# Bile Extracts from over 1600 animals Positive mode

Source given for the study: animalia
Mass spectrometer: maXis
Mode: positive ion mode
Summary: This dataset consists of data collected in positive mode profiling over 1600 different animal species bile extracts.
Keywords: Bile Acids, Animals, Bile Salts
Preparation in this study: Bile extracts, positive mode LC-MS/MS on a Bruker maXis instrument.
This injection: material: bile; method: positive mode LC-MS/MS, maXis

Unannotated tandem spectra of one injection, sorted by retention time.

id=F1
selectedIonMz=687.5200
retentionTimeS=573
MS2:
345.206	11
375.216	9
399.215	15
400.220	24
401.228	100
402.239	22
403.184	9
403.244	39
621.439	8
649.539	25
650.532	10
684.498	18
685.508	71
687.513	68

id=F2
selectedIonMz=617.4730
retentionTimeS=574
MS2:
275.126	10
303.157	6
305.171	24
306.178	4
331.189	9
331.233	4
333.200	100
334.199	21
335.209	4
361.237	37
362.220	4
549.440	4
615.469	18
617.479	44

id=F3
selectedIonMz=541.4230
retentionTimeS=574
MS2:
135.002	10
200.239	3
200.954	6
200.983	3
201.088	100
202.093	17
217.118	5
256.269	3
257.267	3
259.169	5
266.282	3
472.374	4
539.396	11
541.416	67

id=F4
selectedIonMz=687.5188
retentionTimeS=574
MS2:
345.192	19
361.195	21
399.213	14
400.215	13
401.227	100
402.190	12
402.232	28
403.243	55
404.248	17
649.524	26
650.540	15
684.483	25
685.508	94
687.518	90

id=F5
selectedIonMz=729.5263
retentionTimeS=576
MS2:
401.230	20
415.206	19
417.219	63
418.217	12
419.241	11
445.257	15
659.520	14
661.530	12
663.514	11
693.561	15
726.521	16
727.504	51
727.545	58
729.534	100

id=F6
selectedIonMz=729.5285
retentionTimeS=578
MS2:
226.948	10
415.206	14
417.223	57
418.232	17
419.249	11
429.256	18
443.284	12
445.279	12
659.526	26
663.486	12
685.419	10
726.513	13
727.533	59
729.531	100

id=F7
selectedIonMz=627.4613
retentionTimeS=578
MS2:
216.928	4
226.952	4
289.144	3
303.159	3
315.156	100
316.158	22
317.173	24
318.180	3
319.184	8
343.219	16
344.215	3
345.206	5
625.495	14
627.462	34

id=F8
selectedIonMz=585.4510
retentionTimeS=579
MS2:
233.070	9
233.113	65
249.143	12
261.151	6
275.126	6
275.161	10
301.176	8
303.193	11
322.229	6
327.228	7
529.375	7
583.394	8
583.493	14
585.454	100

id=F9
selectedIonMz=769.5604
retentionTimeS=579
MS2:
158.962	9
226.950	41
362.913	8
483.257	8
485.216	16
485.286	100
486.289	31
487.304	12
633.484	11
633.513	15
639.495	7
767.532	19
767.594	11
769.557	77

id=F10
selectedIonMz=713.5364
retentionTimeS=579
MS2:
399.182	8
399.212	25
400.212	13
401.228	100
402.232	26
403.248	11
427.235	11
429.263	16
431.280	11
432.285	8
433.275	8
710.528	10
711.554	43
713.538	84

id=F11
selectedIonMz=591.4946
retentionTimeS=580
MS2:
200.945	8
226.942	8
233.109	11
291.179	9
291.202	15
333.243	10
335.256	25
482.300	15
588.454	13
588.500	13
589.378	9
589.454	38
589.483	39
591.492	100

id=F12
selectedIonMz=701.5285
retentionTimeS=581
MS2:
158.967	10
226.950	28
387.216	7
389.231	6
391.236	7
401.223	32
402.233	11
403.241	6
415.245	5
417.243	7
633.488	14
634.515	6
699.513	23
701.530	100

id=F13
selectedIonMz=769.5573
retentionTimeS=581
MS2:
226.954	47
362.881	7
483.270	18
485.286	100
486.291	36
487.296	12
513.315	8
633.510	11
634.502	6
701.453	6
766.530	9
767.461	7
767.545	26
769.558	71

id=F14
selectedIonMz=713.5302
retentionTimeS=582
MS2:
343.227	4
399.208	8
401.225	100
402.230	22
403.235	8
429.259	3
430.241	3
430.274	3
431.277	6
433.259	3
710.535	3
711.511	14
711.547	16
713.530	41

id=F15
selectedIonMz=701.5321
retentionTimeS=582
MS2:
158.966	11
226.952	25
361.208	4
387.200	5
387.231	5
389.225	6
401.221	11
417.262	8
633.505	17
634.521	7
635.473	5
698.513	5
699.514	20
701.530	100

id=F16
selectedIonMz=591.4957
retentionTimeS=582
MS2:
223.120	6
235.125	11
249.146	16
304.186	7
332.222	5
333.228	18
335.252	37
336.263	7
588.430	7
588.470	8
589.334	7
589.393	11
589.473	47
591.490	100

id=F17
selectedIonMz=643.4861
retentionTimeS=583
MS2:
301.147	29
303.155	20
317.168	77
319.184	51
329.210	76
330.207	26
331.185	20
333.197	28
359.203	27
361.227	25
640.504	23
641.467	66
641.507	91
643.484	100

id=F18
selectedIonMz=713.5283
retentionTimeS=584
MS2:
375.221	4
399.206	8
400.220	4
401.119	3
401.228	100
402.229	25
403.231	5
427.250	4
429.253	9
431.278	5
433.250	3
711.423	4
711.523	13
713.536	42

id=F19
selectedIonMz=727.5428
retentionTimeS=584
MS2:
216.923	4
415.207	5
417.217	15
418.226	5
419.228	5
443.263	6
445.300	5
591.471	4
657.497	4
658.501	4
659.499	8
725.504	11
725.547	9
727.541	100

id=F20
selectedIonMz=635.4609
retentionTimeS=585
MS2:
158.963	16
225.108	29
226.950	34
283.262	4
311.305	3
319.189	10
320.184	5
321.241	3
333.207	4
349.223	13
632.502	12
633.338	4
633.504	100
635.458	100

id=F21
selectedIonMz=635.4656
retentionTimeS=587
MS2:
158.964	30
225.110	17
226.952	56
283.256	10
306.176	9
311.296	9
319.183	7
349.236	7
564.453	14
632.450	11
632.497	15
633.287	8
633.504	100
635.462	81

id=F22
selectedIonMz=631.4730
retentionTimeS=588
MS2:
226.953	75
291.154	17
305.166	29
317.174	28
319.188	74
321.232	24
333.202	64
334.209	29
361.237	28
563.462	100
564.464	35
629.420	23
629.479	77
629.530	57

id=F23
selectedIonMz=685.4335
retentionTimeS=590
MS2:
683.516	1
685.434	100

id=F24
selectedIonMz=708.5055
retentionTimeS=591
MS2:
439.202	12
495.149	8
495.263	100
496.220	10
496.268	30
551.329	95
552.331	35
607.388	61
608.343	8
608.389	23
663.443	41
664.452	14
705.528	9
706.599	44

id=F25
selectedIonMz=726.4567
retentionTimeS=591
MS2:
685.434	100
686.437	46
687.440	11
688.440	2

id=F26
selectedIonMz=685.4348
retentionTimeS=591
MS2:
615.498	1
685.435	100

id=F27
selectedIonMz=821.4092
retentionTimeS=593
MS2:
157.091	3
158.962	15
216.929	5
226.949	10
615.495	6
685.251	3
685.318	10
685.430	100
686.351	5
686.440	37
687.442	12
818.603	4
819.512	4
819.623	5

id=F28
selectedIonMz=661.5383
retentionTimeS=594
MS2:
317.174	17
318.168	14
319.182	7
321.238	28
375.246	18
439.197	11
495.265	25
496.258	8
551.325	13
552.336	7
590.453	7
658.508	11
659.512	17
661.531	100

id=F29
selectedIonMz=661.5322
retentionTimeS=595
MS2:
317.170	15
318.174	12
319.187	10
321.231	17
375.244	17
377.261	8
439.200	13
495.262	24
496.268	9
551.327	21
590.485	5
658.512	9
659.511	24
661.535	100

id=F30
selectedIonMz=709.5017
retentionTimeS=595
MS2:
399.218	12
401.226	47
439.204	9
495.266	26
496.269	9
551.320	27
552.319	16
607.384	23
608.394	9
641.405	12
641.512	100
642.509	41
643.512	14
663.459	15

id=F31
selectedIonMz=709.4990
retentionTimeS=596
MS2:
399.204	9
401.226	28
495.262	23
496.265	11
551.321	26
552.341	8
607.389	13
641.396	7
641.508	100
642.509	39
643.512	9
706.587	11
707.578	8
709.492	7

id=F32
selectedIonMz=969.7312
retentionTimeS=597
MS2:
158.965	8
216.925	10
218.920	8
226.950	20
305.167	4
335.223	6
362.918	5
641.498	4
657.498	6
671.448	8
671.484	16
672.490	6
967.723	7
969.739	100

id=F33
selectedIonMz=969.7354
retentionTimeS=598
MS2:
122.062	2
158.965	8
216.922	16
218.921	2
226.948	10
335.225	4
347.195	2
657.510	7
671.487	13
672.410	2
672.499	2
965.615	2
967.707	12
969.740	100

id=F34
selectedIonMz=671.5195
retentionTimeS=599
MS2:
317.132	11
317.171	83
318.175	12
331.194	16
333.203	26
357.203	11
359.217	69
361.230	100
388.328	12
603.486	13
668.550	16
669.504	37
669.556	27
671.521	72

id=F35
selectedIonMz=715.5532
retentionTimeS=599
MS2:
377.227	15
399.214	33
400.207	18
401.223	100
402.234	39
403.243	46
404.252	25
429.248	21
430.255	10
712.502	25
712.552	32
713.408	19
713.534	98
715.548	90

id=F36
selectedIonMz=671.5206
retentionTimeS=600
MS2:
317.171	100
318.172	11
331.190	16
333.202	14
357.202	10
359.216	39
360.220	9
361.233	50
362.237	15
668.475	11
668.550	24
669.504	21
669.547	16
671.522	66

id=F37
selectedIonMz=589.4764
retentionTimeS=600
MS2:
191.024	8
233.108	9
249.147	100
251.154	6
276.154	6
277.176	48
278.178	10
305.210	8
384.966	7
586.526	6
587.455	20
587.502	11
587.542	10
589.484	49

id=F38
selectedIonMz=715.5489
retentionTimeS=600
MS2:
361.241	7
375.211	10
399.208	10
400.215	9
401.225	66
402.224	17
403.246	30
429.262	8
430.285	6
431.272	7
711.489	6
712.439	7
712.525	21
713.564	100

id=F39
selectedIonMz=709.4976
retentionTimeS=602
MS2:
385.193	5
399.215	33
400.216	13
401.232	21
429.260	5
551.329	7
641.513	100
642.362	8
642.515	42
643.526	8
706.578	6
707.477	5
707.510	7
707.555	7

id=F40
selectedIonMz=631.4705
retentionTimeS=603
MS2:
158.965	8
209.078	100
210.075	4
226.952	24
261.143	35
275.157	13
289.177	7
319.191	7
333.197	12
345.191	5
628.466	5
629.375	4
629.496	23
631.466	39

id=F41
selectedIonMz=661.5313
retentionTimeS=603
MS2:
239.097	17
319.180	53
320.193	14
321.243	13
347.234	11
375.253	33
376.243	11
377.233	8
377.268	10
378.256	8
658.549	13
659.457	22
659.527	66
661.536	100

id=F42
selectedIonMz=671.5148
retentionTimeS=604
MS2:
233.076	32
301.149	13
315.151	15
317.167	69
318.169	12
359.218	17
361.232	100
362.236	26
601.431	15
603.487	18
668.537	23
669.484	32
669.528	30
671.509	49

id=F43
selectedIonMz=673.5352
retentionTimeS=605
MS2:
200.950	8
233.074	7
317.171	100
318.171	20
333.211	5
359.216	14
361.227	35
362.240	9
603.494	9
604.501	8
670.494	5
670.552	8
671.521	30
673.531	19

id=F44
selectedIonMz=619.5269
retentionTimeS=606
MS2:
197.079	41
291.195	23
292.204	16
335.230	20
335.254	18
361.274	32
363.275	18
393.971	18
476.010	16
540.003	48
558.031	19
616.479	19
617.503	75
619.519	100

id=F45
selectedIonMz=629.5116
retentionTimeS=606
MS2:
209.076	59
226.952	12
261.147	100
262.143	12
275.161	19
290.177	12
331.180	13
343.205	21
343.232	15
344.233	10
626.526	12
627.478	20
627.521	20
629.518	44

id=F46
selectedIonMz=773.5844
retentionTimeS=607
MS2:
158.964	23
200.955	7
219.057	8
226.952	44
294.936	5
362.928	8
459.265	5
641.438	17
641.501	10
769.506	6
771.476	7
771.586	32
771.673	6
773.593	100

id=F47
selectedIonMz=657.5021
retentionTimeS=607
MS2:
158.963	11
315.157	100
316.161	29
317.172	35
319.149	8
319.187	26
319.223	13
345.238	18
361.224	12
373.219	12
375.252	17
654.525	10
655.496	51
657.505	36

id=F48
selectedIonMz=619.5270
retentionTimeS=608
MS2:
211.094	10
291.195	28
333.237	6
335.261	27
361.268	34
363.277	11
477.998	13
539.992	22
558.023	13
616.481	11
616.526	7
617.376	8
617.512	68
619.525	100

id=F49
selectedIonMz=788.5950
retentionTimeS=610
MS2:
146.022	4
338.266	5
418.256	21
419.262	6
501.314	5
720.417	4
720.610	100
721.608	46
722.585	8
722.626	17
723.619	3
785.585	7
786.584	6
786.634	3

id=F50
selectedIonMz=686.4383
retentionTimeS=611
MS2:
267.118	19
361.201	19
361.232	25
362.236	12
373.223	15
375.258	12
401.267	30
403.247	12
619.539	18
620.531	16
683.521	36
684.494	14
684.588	21
686.444	100

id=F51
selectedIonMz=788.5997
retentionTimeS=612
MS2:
146.019	3
226.944	6
418.254	25
419.251	7
501.323	4
720.613	100
721.511	5
721.612	56
722.514	3
722.611	10
785.583	8
785.648	4
786.583	4
788.592	5

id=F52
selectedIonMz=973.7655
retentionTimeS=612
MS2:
200.957	4
226.952	34
321.235	4
362.908	4
362.943	4
430.910	7
657.489	4
675.515	13
676.519	5
970.751	4
971.583	4
971.725	7
971.802	3
973.770	100

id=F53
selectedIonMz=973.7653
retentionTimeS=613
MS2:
158.965	6
216.923	6
226.954	46
294.932	10
362.923	12
430.912	7
675.522	15
676.526	8
720.612	5
970.717	7
971.622	8
971.690	7
971.752	9
973.767	100

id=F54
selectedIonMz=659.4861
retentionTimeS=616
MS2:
317.181	12
319.185	36
320.184	9
333.203	15
345.232	24
346.212	8
361.231	22
375.240	8
591.374	9
591.491	100
592.429	14
592.493	34
593.508	21
657.496	21

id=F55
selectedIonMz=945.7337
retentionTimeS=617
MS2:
158.963	4
216.922	14
226.951	22
615.433	6
615.514	4
618.534	6
647.494	13
689.407	4
689.494	7
927.661	4
941.690	8
942.680	9
943.708	14
945.739	100

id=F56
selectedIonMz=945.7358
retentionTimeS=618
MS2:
158.961	4
216.922	13
218.926	3
226.950	12
353.226	9
616.508	3
617.494	5
618.518	3
647.484	5
690.501	4
942.712	6
943.626	3
943.717	11
945.735	100

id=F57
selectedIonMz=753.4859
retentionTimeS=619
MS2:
158.967	5
226.957	6
443.277	4
443.308	3
467.268	4
469.293	2
617.510	100
618.511	34
619.517	12
620.461	3
685.459	2
749.529	3
751.544	3
751.602	8

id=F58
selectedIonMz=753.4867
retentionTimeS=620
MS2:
158.966	4
226.948	4
289.106	6
443.213	4
469.296	4
617.504	100
618.407	5
618.510	54
619.529	11
749.579	5
749.641	4
750.582	4
751.555	8
751.614	5

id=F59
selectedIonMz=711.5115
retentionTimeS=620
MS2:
319.231	4
327.224	5
399.214	3
401.231	3
417.264	3
643.375	5
643.526	100
644.431	5
644.531	43
645.507	7
708.524	5
708.599	8
709.534	3
709.585	6

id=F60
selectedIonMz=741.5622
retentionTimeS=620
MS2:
401.153	8
401.227	100
402.227	17
403.228	5
417.258	5
427.288	5
429.249	7
431.266	7
617.511	24
618.519	10
739.543	7
739.584	10
739.634	6
741.557	44

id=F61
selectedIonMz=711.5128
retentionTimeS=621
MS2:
327.221	5
399.221	2
401.229	6
401.263	2
431.309	2
643.342	2
643.388	5
643.524	100
644.530	46
645.528	10
646.517	2
708.584	5
709.539	4
709.599	4

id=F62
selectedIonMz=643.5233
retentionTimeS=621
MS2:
261.143	14
275.163	25
277.142	9
305.164	9
329.207	8
331.173	12
333.198	67
359.219	8
361.237	40
362.225	9
640.558	7
641.445	10
641.501	34
643.525	100

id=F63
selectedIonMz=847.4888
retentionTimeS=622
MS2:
158.963	100
159.966	6
162.049	6
200.947	6
226.953	54
643.522	35
644.526	8
655.490	6
714.543	6
720.619	8
721.597	5
843.644	13
844.636	15
845.617	18

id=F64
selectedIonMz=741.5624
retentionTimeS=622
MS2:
336.919	8
401.226	100
402.189	8
402.235	36
403.235	11
413.233	8
413.275	8
430.264	7
431.266	8
617.507	21
681.547	8
739.573	27
739.602	28
741.563	73

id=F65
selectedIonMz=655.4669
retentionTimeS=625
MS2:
177.167	4
203.176	7
233.074	100
234.075	11
235.080	6
319.194	5
331.192	5
343.216	6
345.201	4
591.487	11
619.532	8
653.500	8
653.564	6
655.463	23

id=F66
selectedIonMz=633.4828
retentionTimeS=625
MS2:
185.132	6
211.092	100
212.101	13
226.954	72
239.089	6
291.191	65
318.184	6
318.210	6
353.250	12
361.258	6
630.497	6
631.458	19
631.531	40
633.477	47

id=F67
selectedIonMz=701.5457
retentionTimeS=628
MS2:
158.964	25
226.921	15
226.950	44
294.940	10
359.201	13
361.233	100
362.237	22
415.243	12
415.281	8
417.262	66
698.600	11
699.474	12
699.527	20
701.538	36

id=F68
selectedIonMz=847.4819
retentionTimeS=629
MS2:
158.964	100
161.139	5
226.950	46
329.247	5
531.328	5
560.376	5
643.490	7
643.534	14
644.512	7
843.533	4
843.644	6
844.618	10
845.600	8
845.648	9

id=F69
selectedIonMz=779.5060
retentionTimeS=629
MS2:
158.962	9
226.949	7
339.297	4
368.205	5
438.200	4
467.269	4
469.287	7
643.524	100
644.527	45
646.522	5
715.537	4
715.583	6
777.552	5
777.623	8

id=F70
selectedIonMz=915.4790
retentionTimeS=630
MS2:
158.928	8
158.964	36
218.907	3
226.897	5
226.951	100
228.958	3
294.936	8
420.884	3
629.405	4
631.423	3
911.650	4
912.671	7
913.575	3
913.638	10

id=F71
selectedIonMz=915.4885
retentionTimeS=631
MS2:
158.963	41
216.927	8
226.952	100
294.925	8
630.339	5
630.397	5
643.484	7
643.533	7
850.677	6
851.660	5
911.671	6
912.504	6
912.685	6
913.688	15

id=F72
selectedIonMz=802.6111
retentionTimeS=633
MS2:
226.950	29
418.252	26
419.196	8
419.243	10
487.303	12
665.506	9
669.544	23
670.539	22
734.624	100
735.628	73
736.643	11
799.532	10
799.596	10
800.597	9

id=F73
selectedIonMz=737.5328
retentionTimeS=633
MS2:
158.965	16
226.945	31
294.942	18
399.204	37
401.229	47
427.272	15
669.452	16
669.542	100
670.455	17
670.551	41
671.552	21
734.553	25
734.629	77
735.634	62

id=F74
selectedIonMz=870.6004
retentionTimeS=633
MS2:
158.964	12
216.928	7
226.955	41
227.958	7
294.945	7
307.193	6
309.019	6
734.628	100
735.481	7
735.632	41
736.634	14
867.655	13
868.636	9
868.677	11

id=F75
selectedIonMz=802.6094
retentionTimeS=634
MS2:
158.971	5
216.915	5
226.953	11
418.245	10
669.539	8
734.468	6
734.622	100
735.527	10
735.624	37
736.626	13
799.584	10
799.649	5
800.595	7
800.659	5

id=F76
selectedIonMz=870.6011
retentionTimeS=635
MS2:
95.056	5
158.964	9
226.951	38
278.172	7
362.912	5
418.243	7
430.918	6
584.449	5
734.618	100
735.509	7
735.627	51
736.636	14
867.615	7
868.622	7

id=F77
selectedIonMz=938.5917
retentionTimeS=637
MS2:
158.931	6
158.962	36
216.910	4
226.952	100
227.956	6
362.930	6
418.245	7
430.904	5
629.424	3
657.472	3
734.633	19
735.603	5
736.614	6
935.657	3

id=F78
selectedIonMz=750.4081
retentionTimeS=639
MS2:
226.950	9
270.977	5
421.231	3
617.457	6
617.530	3
693.338	4
709.174	4
709.379	100
710.381	52
711.224	3
711.376	53
712.381	14
713.390	4
750.415	5

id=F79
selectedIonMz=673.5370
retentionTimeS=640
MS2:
200.953	40
249.106	35
319.197	10
333.202	51
334.203	10
349.056	11
359.254	17
361.230	100
362.240	29
388.303	16
670.565	12
671.442	13
671.509	57
671.568	53

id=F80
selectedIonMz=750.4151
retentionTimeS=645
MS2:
158.963	8
216.925	5
226.936	5
226.955	6
270.963	6
709.382	100
710.325	14
710.392	26
711.379	41
712.370	10
713.385	8
747.571	7
748.499	5
748.573	7

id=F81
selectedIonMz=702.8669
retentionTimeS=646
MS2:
158.932	3
158.966	21
226.951	100
294.938	3
317.178	4
361.232	20
362.889	4
362.924	6
430.917	3
631.534	4
633.530	3
699.577	5
700.516	3
700.579	2

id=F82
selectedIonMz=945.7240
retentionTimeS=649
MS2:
158.971	52
200.954	27
226.950	100
270.979	39
336.923	74
472.896	39
647.478	23
690.501	28
809.591	31
941.573	24
941.686	25
942.724	43
943.601	34
943.721	42

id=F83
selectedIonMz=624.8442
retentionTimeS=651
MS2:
158.961	21
204.975	8
216.925	23
226.950	11
294.930	5
315.196	5
477.955	8
477.999	6
540.000	21
541.004	6
558.011	6
622.031	100
623.000	16
623.035	30

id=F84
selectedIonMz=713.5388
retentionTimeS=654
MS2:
361.232	6
373.227	7
417.265	7
429.284	14
631.450	6
645.541	100
646.547	49
647.547	22
710.574	12
710.598	17
711.405	6
711.547	10
711.618	8
713.545	18

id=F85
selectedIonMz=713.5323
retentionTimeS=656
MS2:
361.241	3
375.256	3
401.267	5
645.327	2
645.541	100
646.407	4
646.459	5
646.537	46
647.539	13
648.561	3
709.585	8
710.584	8
711.502	4
711.598	10

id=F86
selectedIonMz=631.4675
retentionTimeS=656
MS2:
135.118	2
158.960	5
226.924	3
226.950	10
233.017	2
233.075	100
234.037	2
234.075	10
235.100	3
236.161	1
249.112	1
629.529	4
629.585	2
631.466	46

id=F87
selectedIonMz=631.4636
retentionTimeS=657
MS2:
95.088	1
109.093	2
158.962	3
225.109	2
226.946	7
233.011	3
233.074	100
234.080	8
277.182	2
289.182	3
375.277	2
591.439	2
629.543	3
631.466	50

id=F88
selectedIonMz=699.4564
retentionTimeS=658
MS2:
147.124	5
158.972	7
226.952	37
233.076	56
234.084	6
359.212	5
361.230	9
631.460	100
632.373	5
632.463	29
633.435	12
633.483	6
696.530	7
697.586	11

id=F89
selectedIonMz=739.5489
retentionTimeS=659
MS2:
226.952	3
385.252	3
401.253	3
457.287	2
671.310	3
671.354	3
671.558	100
672.557	42
673.531	9
673.566	20
735.606	5
736.609	14
737.545	4
737.604	4

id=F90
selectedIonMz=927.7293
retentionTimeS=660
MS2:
158.967	9
226.948	7
335.214	12
336.225	8
380.944	5
615.480	7
629.467	8
629.515	6
630.492	7
671.484	10
672.496	6
925.656	16
925.722	7
927.731	100

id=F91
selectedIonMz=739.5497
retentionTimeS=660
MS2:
355.257	3
671.392	6
671.562	100
672.458	4
672.562	41
673.569	16
674.564	3
735.598	5
735.644	4
736.581	5
736.623	5
737.513	3
737.562	6
737.627	3
